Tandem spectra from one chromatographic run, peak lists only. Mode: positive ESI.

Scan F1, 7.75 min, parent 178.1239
119.0503 8
124.0210 15
136.0703 10
139.0829 5
149.0130 9
178.1258 100

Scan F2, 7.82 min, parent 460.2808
117.0680 10
136.0744 8
176.9924 25
182.0867 8
187.1110 8
221.1528 8
280.2709 14
290.1626 10
337.2672 10
417.2441 59
418.2498 11
419.2495 9
458.3018 10
460.2854 100

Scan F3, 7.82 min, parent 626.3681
184.0402 9
188.0914 12
220.0396 12
266.2875 8
268.0571 9
286.0742 80
292.3058 40
293.3044 8
522.3511 9
534.3184 21
542.3380 10
591.3386 8
624.4459 16
626.3683 100

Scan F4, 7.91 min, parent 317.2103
85.0979 8
97.0782 8
109.1010 11
151.1130 9
151.1575 10
165.1648 9
175.1530 14
226.2292 8
263.2349 14
291.1523 8
299.2645 9
301.2577 11
302.3394 9
317.2086 100

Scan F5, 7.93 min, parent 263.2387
83.0125 19
109.1000 22
136.9332 18
137.1368 15
149.1298 21
170.1091 12
175.1486 19
190.9670 13
230.9334 13
244.1204 10
245.2198 32
247.1635 10
254.0018 13
263.2403 100

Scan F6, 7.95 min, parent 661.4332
155.0130 3
185.1332 2
229.1558 100
230.1576 8
339.2910 12
351.1733 2
371.1744 2
389.1830 7
390.1978 3
647.3040 3
661.4324 28

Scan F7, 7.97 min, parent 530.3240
145.1031 49
217.1945 33
225.1807 26
330.1749 25
336.2064 24
339.2898 25
355.2104 29
376.2824 24
385.3076 25
389.3094 100
460.2257 24
511.3129 32
511.3676 27
528.3429 26

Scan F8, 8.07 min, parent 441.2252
158.0977 2
175.1211 3
203.0329 2
301.1063 2
337.1984 3
370.2062 2
390.8465 2
403.3253 3
420.8383 2
423.9916 2
438.3891 4
439.2917 2
439.3605 3
441.2253 100

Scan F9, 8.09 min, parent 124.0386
115.9630 6
124.0392 100

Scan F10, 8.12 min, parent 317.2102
93.0680 9
97.9865 7
199.1115 10
231.1598 8
242.1793 9
260.1740 7
263.1306 7
263.7583 8
269.2094 8
269.2736 7
275.1310 10
284.0265 9
292.7792 10
317.2086 100

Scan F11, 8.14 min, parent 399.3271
133.0994 20
135.1187 17
175.1480 16
187.1488 12
215.1884 11
221.1533 10
223.1705 18
235.1687 13
237.1861 12
263.2011 15
341.2801 16
359.2966 58
360.3034 16
399.3300 100

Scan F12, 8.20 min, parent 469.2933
83.0838 6
98.9824 23
109.1040 6
155.0102 100
156.0145 17
173.0215 20
229.0183 6
229.0487 49
297.2758 5
395.2647 9
421.2736 7
431.3521 6
439.7888 5
469.2904 50

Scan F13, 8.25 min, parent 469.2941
98.9833 22
123.1166 3
155.0106 100
156.0161 4
173.0189 30
229.0494 55
230.0512 5
297.2800 7
395.2525 14
396.2368 3
396.2627 3
428.2220 3
467.3951 8
469.2951 88

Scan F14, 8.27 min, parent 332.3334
81.0684 8
91.0529 18
172.9520 4
201.0454 4
239.2397 7
240.2685 28
241.2729 4
257.2469 4
279.1520 3
286.0545 4
313.1914 4
313.2784 4
330.2486 6
332.3343 100

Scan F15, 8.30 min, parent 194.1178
77.0375 7
95.0855 8
105.0717 8
122.0254 7
133.0982 7
134.1051 7
135.0421 23
135.1136 3
136.0433 5
153.9785 9
164.9814 7
177.1301 5
194.1194 100

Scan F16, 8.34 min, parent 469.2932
95.0865 7
98.9816 19
131.0654 8
155.0099 90
157.0166 7
173.0218 24
223.1724 8
229.0463 63
233.2327 7
305.1795 9
395.2585 21
428.2114 18
431.3362 8
469.2881 100

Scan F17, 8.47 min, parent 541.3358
102.0529 4
104.1088 4
120.9662 3
124.9991 4
241.1866 2
252.2676 3
339.2274 3
341.3131 7
487.2803 18
507.3678 3
538.3644 3
539.2625 2
539.3632 3
541.3358 100

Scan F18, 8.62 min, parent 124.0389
78.0312 9
114.9069 9
124.0371 100

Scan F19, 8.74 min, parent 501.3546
107.0504 3
184.0733 3
202.0540 3
264.2026 3
325.1854 3
413.2372 3
467.3843 4
469.7497 3
483.3121 3
498.3362 3
499.2442 3
499.3070 5
499.3550 4
501.3576 100

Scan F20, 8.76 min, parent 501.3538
86.0938 3
93.0517 2
135.0857 2
163.0707 2
213.1252 2
352.2401 2
399.1782 2
455.8062 2
465.3619 2
473.2857 3
475.2895 2
499.3209 10
499.3655 5
501.3550 100

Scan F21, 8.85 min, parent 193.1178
101.0937 16
106.9431 24
118.0738 37
125.9589 17
135.0423 100
135.1183 23
138.1282 28
146.0614 20
148.9757 19
149.0123 28
152.1567 24
161.9675 17
177.0093 20
178.0848 20

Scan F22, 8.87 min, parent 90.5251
77.9986 12
82.9959 9
87.0037 100
88.0038 25
89.0009 9

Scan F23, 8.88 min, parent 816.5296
120.0822 14
184.0738 4
215.1409 100
216.1441 10
233.1675 13
251.0894 4
318.1474 5
499.3986 5
538.3692 19
539.3697 8
554.5180 11
556.3752 13
602.4016 7
816.5360 83

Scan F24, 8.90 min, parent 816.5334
86.0934 5
120.0797 15
184.0747 10
215.1402 100
216.1452 6
233.1634 10
261.1626 8
538.3699 17
539.3673 4
554.5159 8
556.3776 16
557.3871 5
602.3877 5
816.5338 77

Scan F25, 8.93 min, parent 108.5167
86.5000 12
87.0033 34
96.0058 14
98.5128 100
100.1818 5
105.0309 13

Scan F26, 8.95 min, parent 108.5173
77.9970 33
86.0017 7
86.0224 6
87.0039 100
95.0104 8
96.0086 18
100.0119 12

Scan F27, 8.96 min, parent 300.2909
137.0623 14
137.1349 15
159.1153 13
193.1574 15
264.2428 11
270.1432 11
276.9696 15
281.2646 15
282.2870 15
283.2776 26
284.2330 12
287.1752 21
289.1756 13
300.2878 100

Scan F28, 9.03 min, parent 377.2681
82.0704 5
105.0454 5
107.0828 5
133.0891 10
135.0805 5
179.1048 5
217.0310 6
251.1804 5
263.2424 5
277.2261 5
315.2751 6
338.1755 5
374.7665 5
377.2660 100

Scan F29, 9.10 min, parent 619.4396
95.0832 4
121.0970 4
133.1000 6
187.1430 4
279.2242 7
289.2001 4
425.3774 8
451.2111 4
616.3372 5
616.4930 9
617.3436 5
617.4296 9
617.4998 6
619.4366 100

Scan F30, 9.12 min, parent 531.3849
85.0306 3
105.0695 3
195.0028 5
304.1738 5
328.1272 3
337.2089 4
338.2162 3
341.3044 6
343.1992 4
386.7599 3
429.2161 3
469.4652 3
529.3556 10
531.3868 100

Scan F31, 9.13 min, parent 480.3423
89.0600 25
95.0865 18
123.0813 18
133.0855 26
148.0836 22
196.1342 16
283.1776 34
308.3344 34
309.3286 17
345.2407 17
448.3548 17
462.3356 20
465.3812 23
480.3431 100

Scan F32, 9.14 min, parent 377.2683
145.1036 5
147.1166 6
163.1000 5
163.1460 4
171.1296 6
175.1450 4
229.1904 6
241.2052 4
252.1809 4
257.7481 5
287.2229 7
337.2050 5
375.1721 8
377.2691 100

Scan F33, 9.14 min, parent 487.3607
175.1500 3
181.1233 2
197.0876 2
271.2616 2
313.2911 3
329.0301 2
332.1363 4
407.1990 2
481.7719 2
484.3134 2
485.2805 9
485.3247 22
485.3860 2
487.3607 100

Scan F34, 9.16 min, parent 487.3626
119.0832 3
134.0902 2
153.0544 2
163.0630 2
167.1173 2
221.1300 2
234.0817 2
259.1817 2
284.1771 2
351.2264 2
391.2600 2
485.2497 4
485.3255 16
487.3595 100

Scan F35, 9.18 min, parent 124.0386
84.9590 5
115.9644 5
124.0388 100

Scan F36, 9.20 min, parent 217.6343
81.0689 13
95.0847 18
97.0620 8
109.0957 8
121.1033 7
131.0012 99
149.0134 63
167.0233 26
175.1429 8
197.1216 100
197.8484 8
198.1276 18
206.1259 58
207.1263 8

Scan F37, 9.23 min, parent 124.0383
113.9609 4
124.0380 100

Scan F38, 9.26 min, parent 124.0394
123.0561 5
123.0970 7
124.0119 4
124.0404 100
124.0850 36

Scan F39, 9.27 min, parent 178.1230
102.9486 10
119.0135 9
119.0491 17
131.0038 13
143.0933 9
149.0156 8
159.0902 12
167.0192 7
168.0957 10
178.1259 100

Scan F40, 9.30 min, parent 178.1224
84.9570 8
118.9688 5
119.0192 6
119.0485 13
149.0113 6
153.9376 5
178.1246 100

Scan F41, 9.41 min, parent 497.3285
81.0676 18
98.9817 16
111.1126 12
155.0114 100
156.0114 12
173.0236 22
229.0405 38
249.1849 10
249.2560 10
324.2632 9
325.3129 18
423.2907 12
452.3258 10
497.3321 67

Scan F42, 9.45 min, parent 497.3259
155.0103 100
165.1659 6
173.0186 22
229.0478 48
230.0492 6
325.3163 8
331.2169 5
386.2987 6
423.2894 11
457.2650 10
464.2851 7
475.2731 6
495.3557 8
497.3285 76

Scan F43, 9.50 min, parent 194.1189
120.0439 11
131.0003 9
133.0669 9
134.9686 4
135.0468 32
137.0317 15
137.1329 9
171.0071 8
194.1208 100

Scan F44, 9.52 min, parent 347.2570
83.0836 12
112.0296 31
167.0206 14
227.0494 15
231.1349 14
233.1143 14
251.0715 10
279.1444 15
295.2109 22
304.2415 21
306.7190 15
328.7598 12
345.2495 27
347.2554 100

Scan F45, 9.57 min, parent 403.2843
86.0920 3
118.0850 3
120.0815 13
125.1344 3
153.0310 4
166.0889 8
207.1165 3
218.8825 4
238.1458 4
293.1685 3
311.1849 5
368.3332 3
385.3273 3
403.2837 100

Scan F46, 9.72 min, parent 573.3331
123.0553 5
199.1134 5
242.0474 5
283.0672 7
301.0807 6
352.1749 7
363.2512 6
363.7613 8
387.3233 7
555.3831 6
557.4576 7
570.3784 7
571.4083 14
573.3334 100

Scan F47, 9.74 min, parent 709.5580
223.0625 3
245.2361 4
339.2259 5
349.2698 4
353.2689 100
354.2706 17
355.2722 3
363.2738 3
379.2838 72
380.2836 17
381.2948 3
528.4040 3
706.5840 3
707.4742 3

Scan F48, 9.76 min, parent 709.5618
219.1803 4
272.2248 4
349.2141 5
349.2705 5
353.2693 98
354.2751 28
376.2785 3
379.2840 100
380.2853 27
381.2887 6
691.3181 3
706.4762 4
706.5645 3
707.4089 4

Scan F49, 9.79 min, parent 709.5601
184.0833 9
336.2823 6
339.2916 6
349.2729 7
351.2273 6
351.2470 8
353.2665 100
354.2748 19
376.2828 8
379.2828 87
380.2874 20
554.9207 8
557.3947 6
706.4493 7

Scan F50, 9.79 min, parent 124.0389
123.0550 14
123.0885 10
124.0389 83
124.0866 100
124.1649 5

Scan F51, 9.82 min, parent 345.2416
95.0874 3
119.0167 4
125.0593 3
163.0814 5
163.1232 4
164.1545 4
203.8698 3
254.2879 3
283.0591 4
321.2269 7
327.2224 4
343.1952 63
343.3408 6
345.2433 100

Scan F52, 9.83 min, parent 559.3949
97.1042 5
126.0218 8
235.1301 7
237.1560 5
263.2393 10
336.2310 5
430.2841 5
501.3262 19
541.3901 7
556.3842 8
556.4399 8
557.3807 82
557.4503 6
559.3989 100

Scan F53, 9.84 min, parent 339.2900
98.0941 13
163.1529 19
171.0276 15
189.0048 18
207.1454 15
208.0751 13
213.0182 12
225.0422 18
267.2549 11
291.1379 13
322.2766 41
335.2107 13
337.1680 44
339.2932 100

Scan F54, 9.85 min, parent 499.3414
90.0387 2
140.0653 2
149.0587 1
249.0597 2
294.2195 1
342.0737 1
354.2675 1
402.2580 1
441.2189 4
496.3952 2
497.2120 1
497.2816 18
497.3614 3
499.3394 100

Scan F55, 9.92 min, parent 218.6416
96.0636 8
100.9897 5
111.1180 6
112.9826 6
131.0010 32
149.0119 26
197.1174 6
198.1258 12
207.1327 100
217.0487 8
217.1045 15

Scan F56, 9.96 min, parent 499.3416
104.1059 4
122.1126 4
140.0675 42
149.0957 5
188.1103 5
190.8458 4
237.1778 4
309.2628 4
371.7673 5
379.2866 4
397.3177 4
497.2859 12
497.3545 9
499.3390 100

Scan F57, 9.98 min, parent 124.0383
113.9592 5
124.0379 100

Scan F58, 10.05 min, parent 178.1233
91.0502 13
119.0490 40
121.1004 5
133.0305 8
136.9346 6
159.0117 10
169.1206 12
178.1250 100

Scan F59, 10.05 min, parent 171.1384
99.1164 6
130.0659 10
135.1156 4
140.9590 12
146.9965 8
148.0270 6
153.0209 5
154.9708 13
155.0452 7
167.0229 12
171.1400 100

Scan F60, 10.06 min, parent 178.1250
119.0505 18
137.1028 6
141.0007 13
149.0124 10
178.1233 100

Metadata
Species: Mus musculus
Acquired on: maXis
Preparation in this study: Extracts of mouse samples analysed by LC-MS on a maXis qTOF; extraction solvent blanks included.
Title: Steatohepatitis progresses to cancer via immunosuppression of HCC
